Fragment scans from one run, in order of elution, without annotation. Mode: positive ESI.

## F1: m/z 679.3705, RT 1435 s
621.5147 999
661.5738 530
632.5444 419
662.5407 378
220.2207 284
623.3457 268
670.4877 264
310.1400 239
507.6038 223
635.4135 221

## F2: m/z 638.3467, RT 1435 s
582.2521 999
526.1887 257
581.2485 126
393.0901 82
525.1862 79
394.0931 66
337.0269 37

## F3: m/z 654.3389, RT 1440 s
637.3463 999
599.3207 129
636.4681 116
598.4020 55

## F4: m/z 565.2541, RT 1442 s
223.0541 999
310.3139 921
282.2821 918
271.2086 688
279.1176 682
215.1453 549
509.1965 498
377.0954 421
453.1276 410
120.9832 368

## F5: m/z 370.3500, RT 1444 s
328.9312 999
353.2056 988
352.3119 472
195.0207 228
227.1358 225
355.1547 171
295.0189 170
311.0554 101
327.1314 74
310.1887 60

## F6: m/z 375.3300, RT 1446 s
319.1127 999
263.0496 244

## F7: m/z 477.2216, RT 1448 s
393.0902 999
229.0033 446
378.7391 393
156.0698 351
163.9248 318
154.0390 314
349.0547 300
91.9995 298
169.8133 287
90.9709 285

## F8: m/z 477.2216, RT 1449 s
435.1651 999
459.3368 208
421.2584 110
460.4199 95
442.4668 34

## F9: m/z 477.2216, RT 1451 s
435.1552 999
459.4907 216
460.4298 97
421.2091 96
468.6732 34
458.8001 32

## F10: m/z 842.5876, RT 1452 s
787.5210 999
824.2474 470
531.4015 364
825.3341 337
797.9629 307
779.4730 300
311.3484 279
826.3042 268
713.5144 222
806.7688 202

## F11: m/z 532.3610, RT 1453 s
431.2390 999
375.1761 952
487.3022 425
532.3598 95
319.1129 38

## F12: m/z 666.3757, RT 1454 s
621.3170 999
509.1906 384
565.2546 158
335.1806 99
279.1175 89
271.2084 64
453.1280 61
433.1589 46
223.0545 31

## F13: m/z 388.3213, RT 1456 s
371.3457 999
343.2040 389
370.3234 293
332.1526 220
328.1592 81
325.2381 77
304.1878 76
333.1799 70
229.1841 70
331.1799 67

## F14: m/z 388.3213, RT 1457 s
371.3425 999
370.2815 393
332.2380 315
343.2749 237
353.4170 109
356.3261 101
328.3040 94
276.2862 75
331.2426 67
341.8638 65

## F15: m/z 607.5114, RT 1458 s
589.5575 999
551.3665 670
336.3250 354
337.2528 234
294.2547 230
280.2951 225
590.6381 173
335.3022 138
571.6695 132
549.4859 129

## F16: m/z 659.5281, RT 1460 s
642.5521 999
172.0960 890
641.3830 732
155.0483 503
187.9915 372
601.5159 229
171.1048 226
643.4518 213
135.0599 179
513.6553 156

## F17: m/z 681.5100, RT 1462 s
623.6222 999
195.0603 916
663.4455 873
622.4440 607
294.3071 600
673.1625 591
664.4105 502
282.3317 429
283.2723 386
465.8127 357

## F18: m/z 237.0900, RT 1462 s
116.9692 999
195.0382 567
134.9799 124
219.2131 53
152.9907 36

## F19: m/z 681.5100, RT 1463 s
294.2928 999
195.0248 997
623.4968 676
622.4124 654
605.4982 623
663.5148 599
664.3854 563
625.3167 446
352.2993 351
283.2896 283

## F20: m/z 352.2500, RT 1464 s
335.2665 999
334.2714 547
194.0885 186
306.2288 133
165.0482 115
317.2864 109
310.3340 83
193.1396 75
210.1535 67
299.3420 52

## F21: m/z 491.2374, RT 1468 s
473.4671 999
435.2992 794
474.4013 671
456.5240 324
455.2843 123
417.3260 77
438.4758 69
421.4300 69
212.1387 57
436.0201 54

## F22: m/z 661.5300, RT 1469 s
605.3566 999
643.5240 728
644.4739 720
606.3077 468
455.2010 322
364.1436 270
172.1257 261
489.4445 239
220.0337 217
173.0015 192

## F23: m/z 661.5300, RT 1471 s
605.2463 999
643.5013 469
644.3235 308
606.2807 300
364.2236 296
455.2296 179
350.3083 169
650.6457 161
366.1929 160
489.5605 159

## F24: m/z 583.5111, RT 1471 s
527.2006 999
297.1280 692
353.1907 249
471.1378 215
241.0647 195
165.0329 97
395.0976 34

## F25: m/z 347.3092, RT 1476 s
329.3069 999
331.3797 453
330.2831 397
291.3374 200
319.3605 151
311.3307 98
305.3238 87
191.2150 72
263.2707 69
287.2670 66

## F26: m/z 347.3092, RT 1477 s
347.3060 999
329.2347 328
331.3728 119
330.3279 90
291.1201 88
311.3720 43
305.2015 33
123.1659 32
151.1212 26
277.2730 24

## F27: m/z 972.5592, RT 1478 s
609.2832 999
643.4380 222
738.2726 200
954.5276 115
603.4642 111
916.5173 109
369.2350 94
507.2793 87
682.4449 75
850.7535 38

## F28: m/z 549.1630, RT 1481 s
116.9618 999
493.2469 300
531.5441 129
491.4966 123
443.2973 120
530.7162 79
433.3040 61
477.4365 57
513.4039 49
532.3856 39

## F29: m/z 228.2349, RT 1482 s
210.1716 999
211.2376 492
193.2150 490
165.0703 131
196.2440 120
175.1136 94
166.1962 89
190.1353 88
200.1976 84
164.0378 66

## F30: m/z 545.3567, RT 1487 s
527.3844 999
487.5083 315
528.6969 232
489.2520 190
447.1256 173
317.2757 161
503.4260 159
513.4568 158
507.1922 154
482.3688 153

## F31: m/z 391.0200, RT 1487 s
391.0150 999
117.0112 499
147.0221 190
361.0037 181
245.0000 112
165.0329 62
324.9673 53
306.9568 25

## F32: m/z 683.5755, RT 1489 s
638.4453 999
294.1932 976
607.4823 725
625.5306 645
280.2213 591
198.0645 550
256.1461 417
386.2295 345
230.1047 344
354.3829 324

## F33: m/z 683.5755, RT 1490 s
638.3640 999
294.2411 617
280.2382 550
625.6434 511
607.5120 457
256.1637 340
172.2237 293
198.1750 268
354.3326 248
386.3477 233

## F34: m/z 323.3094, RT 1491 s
305.2739 999
278.2570 793
282.2413 183
287.3487 130
306.2352 114
295.2232 111
249.2487 99
291.2779 93
277.2582 83
267.2286 75

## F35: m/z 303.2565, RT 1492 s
303.2592 999
257.2297 411
285.2243 188
109.1019 105
201.1650 88
177.1662 79
123.1173 73
215.1812 71
193.1233 71
160.1637 69

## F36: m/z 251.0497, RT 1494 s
233.1955 999
175.0547 460
117.0746 131
232.2694 96
209.1691 73
177.0865 70
234.2381 62
215.2209 61
137.1648 57
121.1200 56

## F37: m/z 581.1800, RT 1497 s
525.1855 999
117.0113 783
393.0905 469
337.0269 266
118.0146 191
469.1226 170
551.1682 98
119.0154 87
239.0492 61
147.1184 58

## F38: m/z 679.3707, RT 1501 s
382.2618 999
662.6248 873
220.0322 844
661.4653 805
318.3055 733
194.1264 676
320.2952 461
548.4506 334
512.9861 258
477.7088 245

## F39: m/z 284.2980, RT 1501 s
266.2694 999
220.2508 248
229.2485 232
211.2539 231
249.2191 228
227.2818 222
248.1638 205
111.1278 204
239.2914 161
172.1158 134

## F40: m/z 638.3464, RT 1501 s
582.2518 999
526.1886 661
337.0267 370
393.0904 359
394.0939 332
525.1859 201
338.0299 176
581.2481 173
470.1251 124
147.1182 91

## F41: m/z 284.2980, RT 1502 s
266.3181 999
267.3086 819
248.1914 557
249.2319 494
211.1215 378
256.1876 377
102.0571 312
186.8043 306
158.1341 268
229.1552 249

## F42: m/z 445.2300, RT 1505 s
239.0350 999
225.0594 318
337.2256 276
429.1830 186
427.4286 172
281.1841 96
109.0155 91
175.0688 66
389.2594 61
426.3969 48

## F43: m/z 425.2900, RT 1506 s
407.4085 999
408.4512 691
353.2794 147
393.3422 113
379.3755 100
296.2464 95
365.1631 91
369.2798 81
380.3918 70
389.3194 69

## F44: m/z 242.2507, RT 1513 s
224.1690 999
196.1935 282
102.1325 219
210.1758 210
188.2266 207
206.1422 166
186.2353 166
159.1490 163
205.1815 160
143.0430 99

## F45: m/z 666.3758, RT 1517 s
621.3168 999
509.1906 381
565.2544 160
335.1808 110
279.1174 86
453.1285 69
271.2086 68
433.1582 51

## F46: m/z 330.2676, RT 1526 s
313.2205 999
252.9703 171
285.3052 138
253.9619 112
275.1501 109
252.0643 97
175.0388 83
254.9951 79
250.9569 47
231.0234 41

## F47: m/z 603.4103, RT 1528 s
545.3721 999
585.5176 104
591.4706 41
586.5226 40

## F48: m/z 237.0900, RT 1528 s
195.0381 999
116.9692 722
237.0862 146
134.9799 119
152.9908 35

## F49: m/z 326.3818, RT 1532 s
326.3810 999
309.2578 752
308.3098 319
291.2489 276
273.2527 67
251.0572 44
111.1472 32
207.2398 31
199.1729 30
211.2494 28

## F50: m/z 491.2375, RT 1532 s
435.1737 999
491.2369 659
271.1485 378
165.0329 69
379.1107 69
215.0850 54
327.2101 32

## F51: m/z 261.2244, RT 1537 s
243.2057 999
163.1287 192
149.1065 131
135.1090 89
177.1327 85
173.1423 73
161.1480 69
233.2523 69
147.0883 64
187.1286 58

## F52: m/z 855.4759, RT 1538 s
273.0916 999
508.1530 997
163.1135 461
614.1961 370
219.1765 211
107.0504 190
402.1104 184
452.0898 50

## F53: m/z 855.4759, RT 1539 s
726.2640 999
670.2557 753
614.2131 179

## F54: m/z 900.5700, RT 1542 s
623.3701 999
622.3312 914
621.3789 512
844.5934 203
883.6536 111
567.2609 105
565.2841 83
566.3247 81
624.1628 71
882.5734 65

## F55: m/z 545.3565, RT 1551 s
527.5464 999
489.2779 926
528.5534 274
266.2262 206
485.3430 156
248.2157 122
487.4765 119
503.3468 110
500.5828 97
482.4999 91

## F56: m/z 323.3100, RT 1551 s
278.2197 999
305.2661 895
287.2393 299
306.2550 97
177.1310 75
261.2138 61
282.1603 58
193.0865 56
95.1207 55
179.1894 55

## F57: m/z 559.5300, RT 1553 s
542.5302 999
280.3107 779
541.5375 571
503.2678 354
524.5258 264
501.3182 226
496.5229 191
318.2309 190
278.1819 176
514.4493 167

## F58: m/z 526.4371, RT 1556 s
327.1768 999
509.4022 577
339.2737 160
507.5385 61
340.2781 49
470.1938 44

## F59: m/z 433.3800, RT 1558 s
416.3830 999
171.0982 398
398.3684 310
154.0873 140
377.0635 118
399.3307 75
381.2705 60
320.9911 49
415.3576 42
278.9850 32

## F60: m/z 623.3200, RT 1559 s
567.3109 999
417.1776 546
434.1898 417
511.2685 343
433.2016 323
566.3206 289
510.3065 199
435.2661 135
361.1146 92
336.2007 85

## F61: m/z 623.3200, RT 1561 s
567.3075 999
417.1871 595
434.1430 490
511.2540 341
566.3636 326
433.1938 269
510.2231 237
435.1697 140
336.1774 127
361.0903 119

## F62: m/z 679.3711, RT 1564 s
661.7233 999
194.1284 919
623.3276 648
662.6254 571
621.5438 513
220.1065 510
445.7888 436
550.4287 374
468.2496 373
382.2619 362

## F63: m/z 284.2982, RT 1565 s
266.2070 999
267.3035 650
249.2911 489
248.2226 330
158.2032 302
226.1498 154
242.2921 149
239.2249 124
136.0671 118
115.8454 110

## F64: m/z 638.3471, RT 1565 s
582.2518 999
526.1886 642
337.0266 352
393.0902 335
394.0938 287
525.1853 186
338.0296 158
581.2490 148
470.1240 88
147.1183 87

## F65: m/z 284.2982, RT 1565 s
267.3346 999
266.3116 868
248.2669 431
249.2513 405
242.2829 223
172.2208 185
214.2748 130
155.1821 123
239.2200 107
152.1770 106

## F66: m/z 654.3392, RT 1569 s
598.2468 999
220.1797 577
369.1860 490
370.1906 455
219.1771 424
221.1833 254
597.2416 232
164.1168 154
313.1212 150
163.1134 118

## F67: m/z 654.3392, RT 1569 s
637.2847 999
598.2855 361
597.2865 308
369.2480 51
599.2097 49

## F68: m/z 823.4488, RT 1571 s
219.1764 999
163.1135 197
283.2667 181
107.0503 152
284.2681 87
183.1495 76
386.1742 73
291.0153 54
386.0609 53
551.4293 46

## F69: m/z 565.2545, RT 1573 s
509.2354 999
335.1772 169
271.1961 102
557.0269 91
309.3362 75
281.2652 72
241.2657 56
279.2071 56
453.1849 51
547.5787 46

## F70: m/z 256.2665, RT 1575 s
201.2062 999
202.1712 728
238.2587 626
239.2103 234
184.1886 208
183.1894 144
221.1922 99
200.2272 91
164.1584 71
214.2540 43

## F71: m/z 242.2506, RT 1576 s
186.1513 999
224.2045 873
130.1631 540
191.1562 436
192.2161 348
100.0998 319
140.1237 244
128.1635 163
205.2403 154
226.2159 138

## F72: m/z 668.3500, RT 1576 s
623.3235 999
511.1967 269
510.1917 185
567.2623 139
165.0927 111
622.3177 101
433.1579 82
235.1709 44
378.0995 38
434.1616 36

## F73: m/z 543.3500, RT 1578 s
487.1667 999
353.1907 189
283.2657 188
133.0871 159
215.1297 109
177.1130 61
313.1227 44
133.1016 42
341.3144 39
361.4037 38

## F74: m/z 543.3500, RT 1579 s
487.2312 999
534.8834 310
525.5070 169
526.4695 154
283.2687 87
353.3587 85
524.5391 58
535.5133 57
215.1753 45
508.5275 37

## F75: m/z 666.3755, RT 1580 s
621.3163 999
509.1900 382
565.2535 159
335.1801 107
279.1171 77
453.1275 70
271.2082 66
433.1586 46

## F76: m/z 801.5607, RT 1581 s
219.1341 999
784.5970 221
783.9091 153
728.4509 97
203.0636 57
504.1210 32
560.1809 30

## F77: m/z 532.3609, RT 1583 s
487.3225 999
431.2319 239
486.4673 81

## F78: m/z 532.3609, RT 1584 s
487.3598 999
431.2786 252
486.5741 103

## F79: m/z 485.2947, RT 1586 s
133.0213 999
351.1410 363
333.1337 167
169.0087 149
467.3058 96
146.9784 88
187.0092 81
335.2245 74
279.1643 54
303.1726 49

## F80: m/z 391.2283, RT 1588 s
180.9783 999
211.1533 225
279.0979 209
373.3008 91
149.0014 65
123.0702 42
83.0356 41
167.0471 33
95.0648 33

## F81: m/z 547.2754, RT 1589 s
491.2984 999
529.5787 744
530.5182 336
490.3695 210
459.1226 105
489.3438 90
487.5193 90
309.3386 65
519.6727 61
531.3124 60

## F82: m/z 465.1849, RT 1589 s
213.0544 999
259.0159 761
195.0436 383
113.0010 206
117.0112 175
147.0221 118
165.0329 117
447.1736 54
229.0048 32

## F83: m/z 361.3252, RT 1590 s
345.3653 999
343.2993 599
344.2953 219
119.0940 164
315.3394 163
305.0293 162
241.3031 140
269.3309 110
151.1010 74
137.0269 69

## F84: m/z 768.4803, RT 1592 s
489.3916 999
488.3870 862
751.5088 517
523.5605 515
712.5687 442
432.4839 298
487.3868 280
495.5852 174
733.5654 172
433.2125 154

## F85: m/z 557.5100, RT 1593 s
278.2805 999
540.5760 820
539.5220 264
501.2880 230
522.6402 184
261.1532 148
548.9515 119
541.2167 111
546.2134 95
525.4631 91

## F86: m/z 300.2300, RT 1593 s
282.3065 999
283.2614 652
281.2132 243
225.2528 230
198.1876 205
291.3312 157
254.2520 136
268.2891 118
272.3266 104
258.2911 92

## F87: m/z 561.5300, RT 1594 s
281.2489 999
280.2776 617
282.3172 539
543.4388 267
264.2977 216
544.4518 178
246.2642 137
333.2798 124
505.2928 50
526.4993 49

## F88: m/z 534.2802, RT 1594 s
433.1581 999
377.0950 437
279.1170 259
321.0310 240
335.1807 161
271.2072 144
223.0540 102
215.1454 89
245.0001 78
376.1805 35

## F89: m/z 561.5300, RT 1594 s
281.2240 999
280.2254 500
282.3423 498
543.4538 217
544.5245 187
265.3113 128
264.2882 114
263.2763 102
333.3038 91
525.3095 85

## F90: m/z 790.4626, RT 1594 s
704.3423 999
703.3387 162
455.1366 96
541.6642 93
482.1248 87
359.8519 85
539.3112 82
123.9211 76
337.2266 75
701.0253 74

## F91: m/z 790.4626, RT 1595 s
302.2776 999
511.2641 282
790.4636 213
455.1870 101
703.3915 87
704.4484 43
301.2181 36
300.2583 36

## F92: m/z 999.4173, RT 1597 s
455.1922 999
943.3594 969
511.2205 700
887.2848 215
941.9663 38

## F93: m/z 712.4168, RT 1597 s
433.1801 999
695.4874 856
280.2291 372
263.2229 104
694.4224 65
656.3789 60
703.7242 49
434.2092 42
245.1984 32
283.2660 31

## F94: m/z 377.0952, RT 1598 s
321.0336 999
279.0601 257
223.0320 75
246.9746 47
320.2614 38
215.1300 37

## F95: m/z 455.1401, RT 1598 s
375.2090 999
437.4374 660
399.1958 424
199.1608 352
391.2316 215
185.1267 165
438.4190 161
302.2004 153
315.1569 136
249.0473 123

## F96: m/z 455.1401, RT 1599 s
375.2109 999
437.3629 681
399.1768 336
302.1833 232
409.4529 201
185.1540 188
315.1834 164
398.2714 146
199.2407 143
391.3054 142

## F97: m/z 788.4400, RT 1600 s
300.1873 999
702.3578 879
703.4479 280
511.2632 246
731.4166 144
509.0963 96
455.0923 90
732.3845 83
743.4067 80
603.6312 43

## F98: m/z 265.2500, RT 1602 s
247.2355 999
246.2845 259
245.2937 96
163.1364 82
137.0969 82
124.1503 76
165.2069 76
150.1184 75
164.1532 71
191.1209 62

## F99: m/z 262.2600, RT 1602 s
245.2921 999
123.1579 138
163.2036 119
151.1779 110
137.1273 107
135.1498 82
121.0896 81
179.2317 69
161.1972 66
133.1373 66

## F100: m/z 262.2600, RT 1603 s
245.2506 999
109.1012 122
163.1525 114
135.1188 86
137.1387 78
121.0910 67
133.0298 49
161.0780 47
219.1717 38
81.0963 38

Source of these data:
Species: Mus musculus
Acquired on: LTQ Orbitrap Velos
Preparation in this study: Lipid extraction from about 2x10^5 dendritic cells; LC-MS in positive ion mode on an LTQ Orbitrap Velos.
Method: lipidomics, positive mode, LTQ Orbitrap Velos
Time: 0 h
Treatment: untreated
Material: dendritic cells
Title: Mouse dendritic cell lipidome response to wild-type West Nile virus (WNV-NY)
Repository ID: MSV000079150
